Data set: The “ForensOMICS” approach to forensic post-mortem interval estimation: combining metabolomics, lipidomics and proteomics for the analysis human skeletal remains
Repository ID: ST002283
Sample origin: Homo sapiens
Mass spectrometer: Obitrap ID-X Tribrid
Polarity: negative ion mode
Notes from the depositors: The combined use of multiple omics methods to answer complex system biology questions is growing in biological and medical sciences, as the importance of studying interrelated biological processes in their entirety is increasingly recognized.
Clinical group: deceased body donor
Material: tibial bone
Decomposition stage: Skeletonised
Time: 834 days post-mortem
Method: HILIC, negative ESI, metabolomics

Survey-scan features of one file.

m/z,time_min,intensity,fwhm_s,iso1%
766.539,2.73,3.4e4,9,-
822.557,2.73,3.4e4,9,-
576.861,2.74,3.1e4,11,-
667.372,2.75,4.0e4,3,-
698.490,2.75,3.1e4,5,-
781.440,2.75,2.8e4,3,-
600.282,2.76,6.4e4,3,-
573.377,2.76,4.4e4,7,-
807.152,2.77,5.7e4,7,-
366.086,2.77,3.8e4,23,-
367.085,2.77,3.7e4,33,-
849.591,2.77,3.0e4,9,-
791.551,2.78,1.5e5,8,-
509.349,2.78,1.0e5,3,-
548.310,2.78,7.3e4,4,38
503.296,2.78,6.3e4,4,-
473.304,2.78,6.2e4,3,-
543.365,2.78,6.2e4,8,-
403.321,2.78,6.2e4,7,-
521.080,2.78,6.0e4,5,36
570.385,2.78,5.8e4,3,-
796.541,2.78,5.6e4,9,-
547.435,2.78,5.1e4,11,-
657.433,2.78,5.1e4,3,-
458.313,2.78,5.0e4,2,-
374.326,2.78,4.3e4,6,-
676.390,2.78,4.0e4,3,-
988.985,2.78,3.8e4,3,-
625.259,2.78,3.7e4,18,-
465.393,2.78,3.3e4,10,-
427.294,2.78,2.8e4,3,-
607.324,2.78,2.7e4,8,-
679.462,2.79,1.4e5,4,40
553.394,2.79,1.3e5,5,37
993.589,2.79,9.0e4,5,42
468.342,2.79,8.1e4,5,45
875.527,2.79,7.4e4,5,47
423.144,2.79,7.4e4,8,-
595.490,2.79,6.8e4,8,-
471.299,2.79,6.2e4,2,-
372.318,2.79,6.1e4,7,-
642.375,2.79,6.1e4,16,-
732.437,2.79,5.9e4,10,-
494.150,2.79,5.7e4,16,-
769.521,2.79,5.0e4,9,-
409.289,2.79,4.8e4,9,-
576.469,2.79,4.6e4,12,-
644.380,2.79,4.3e4,17,-
984.634,2.79,4.2e4,3,-
554.368,2.79,4.1e4,6,-
476.276,2.79,3.8e4,2,-
428.299,2.79,3.7e4,7,-
540.364,2.79,3.7e4,5,-
456.251,2.79,3.7e4,8,-
608.319,2.79,3.6e4,11,-
567.460,2.79,3.6e4,8,-
375.147,2.79,3.2e4,4,-
465.168,2.79,3.0e4,3,-
453.311,2.79,2.8e4,2,-
376.106,2.79,2.8e4,11,-
489.341,2.79,2.7e4,5,-
520.848,2.80,1.0e5,9,-
752.495,2.80,8.8e4,4,45
568.360,2.80,7.9e4,5,-
439.377,2.80,7.5e4,5,38
477.302,2.80,6.7e4,8,-
639.445,2.80,6.6e4,6,-
1125.624,2.80,5.9e4,5,-
501.311,2.80,5.2e4,7,-
417.857,2.80,4.8e4,4,-
546.311,2.80,4.8e4,8,-
590.444,2.80,4.3e4,6,-
601.375,2.80,3.9e4,12,-
467.408,2.80,3.8e4,8,-
859.533,2.80,3.7e4,4,-
402.284,2.80,3.6e4,5,-
374.290,2.80,3.0e4,5,-
377.130,2.80,2.9e4,5,-
486.305,2.81,1.5e5,5,38
533.289,2.81,1.2e5,5,-
594.852,2.81,1.0e5,7,-
755.531,2.81,6.0e4,5,39
773.485,2.81,5.3e4,16,40
499.435,2.81,5.0e4,8,-
612.390,2.81,4.7e4,9,-
601.278,2.81,4.3e4,6,-
615.500,2.81,4.2e4,4,-
391.250,2.81,4.1e4,7,-
549.450,2.81,3.9e4,9,-
707.507,2.81,3.9e4,4,-
353.304,2.81,3.6e4,7,-
799.128,2.81,3.6e4,5,-
660.548,2.81,3.5e4,5,-
669.432,2.81,3.4e4,9,-
403.161,2.81,3.3e4,5,-
395.944,2.81,2.8e4,4,-
458.877,2.82,1.4e5,12,-
797.574,2.82,1.2e5,4,53
483.300,2.82,1.2e5,4,39
455.248,2.82,1.1e5,7,-
575.465,2.82,1.0e5,8,-
452.860,2.82,9.3e4,8,-
475.155,2.82,9.0e4,5,-
450.332,2.82,8.0e4,5,30
588.836,2.82,7.3e4,9,-
657.138,2.82,7.3e4,6,-
471.157,2.82,7.0e4,5,-
561.377,2.82,7.0e4,4,-
725.125,2.82,6.8e4,6,-
481.284,2.82,6.3e4,7,-
650.865,2.82,5.9e4,8,-
589.151,2.82,5.1e4,7,-
638.447,2.82,5.1e4,4,-
563.268,2.82,5.1e4,5,-
815.513,2.82,5.0e4,5,-
661.399,2.82,4.9e4,11,-
551.379,2.82,4.7e4,4,-
505.334,2.82,4.6e4,5,-
499.294,2.82,4.5e4,7,-
532.821,2.82,4.4e4,8,-
452.311,2.82,4.3e4,12,-
480.412,2.82,4.2e4,4,-
362.939,2.82,4.2e4,9,-
650.447,2.82,4.0e4,7,-
583.474,2.82,3.8e4,3,-
559.482,2.82,3.8e4,8,-
440.887,2.82,3.6e4,11,-
383.315,2.82,3.5e4,4,-
935.360,2.82,3.4e4,5,-
642.196,2.82,3.2e4,2,-
369.185,2.82,3.2e4,6,-
521.163,2.82,3.2e4,4,-
519.369,2.82,3.2e4,6,-
455.304,2.82,3.1e4,6,-
840.563,2.82,3.0e4,5,-
565.445,2.82,2.9e4,5,-
644.196,2.82,2.8e4,4,-
353.162,2.83,1.5e5,7,23
390.890,2.83,1.5e5,15,-
477.156,2.83,1.4e5,6,26
526.865,2.83,1.3e5,10,-
582.878,2.83,1.3e5,9,-
641.373,2.83,1.2e5,17,-
1005.566,2.83,1.1e5,7,65
701.591,2.83,1.1e5,6,48
474.156,2.83,1.0e5,4,-
591.387,2.83,9.7e4,4,-
763.573,2.83,9.5e4,10,-
587.450,2.83,9.2e4,6,37
384.873,2.83,9.2e4,10,-
577.394,2.83,9.2e4,4,-
652.463,2.83,9.1e4,5,-
375.255,2.83,7.7e4,7,-
421.297,2.83,7.3e4,6,-
806.621,2.83,7.3e4,9,-
979.551,2.83,7.3e4,6,94
797.525,2.83,7.2e4,11,46
527.466,2.83,6.9e4,6,-
463.325,2.83,6.8e4,4,-
656.883,2.83,6.8e4,7,-
422.111,2.83,6.5e4,11,-
476.156,2.83,6.3e4,7,-
473.156,2.83,5.7e4,4,-
439.352,2.83,5.5e4,15,-
656.823,2.83,5.2e4,9,-
572.341,2.83,5.2e4,10,-
459.195,2.83,5.2e4,4,-
662.839,2.83,5.1e4,7,-
397.330,2.83,4.9e4,5,-
373.239,2.83,4.7e4,6,-
379.351,2.83,4.6e4,9,-
573.450,2.83,4.5e4,8,-
1126.627,2.83,4.5e4,7,-
525.450,2.83,4.5e4,8,-
939.609,2.83,4.4e4,4,-
375.208,2.83,4.4e4,7,-
873.511,2.83,4.4e4,5,-
422.287,2.83,4.3e4,11,-
396.846,2.83,4.3e4,8,-
613.394,2.83,4.1e4,8,-
645.431,2.83,4.0e4,5,-
526.805,2.83,3.6e4,6,-
612.298,2.83,3.6e4,8,-
1111.002,2.83,3.5e4,4,-
651.121,2.83,3.5e4,4,-
630.366,2.83,3.5e4,9,-
600.811,2.83,3.5e4,7,-
458.247,2.83,3.5e4,7,-
425.279,2.83,3.3e4,3,-
498.304,2.83,3.3e4,5,-
396.889,2.83,3.2e4,7,-
582.472,2.83,3.2e4,7,-
391.206,2.83,3.1e4,5,-
528.346,2.83,3.0e4,4,-
511.174,2.84,1.5e5,15,41
509.328,2.84,1.5e5,4,25
527.287,2.84,1.4e5,8,32
475.375,2.84,9.9e4,6,25
397.087,2.84,9.3e4,7,-
683.420,2.84,8.7e4,14,50
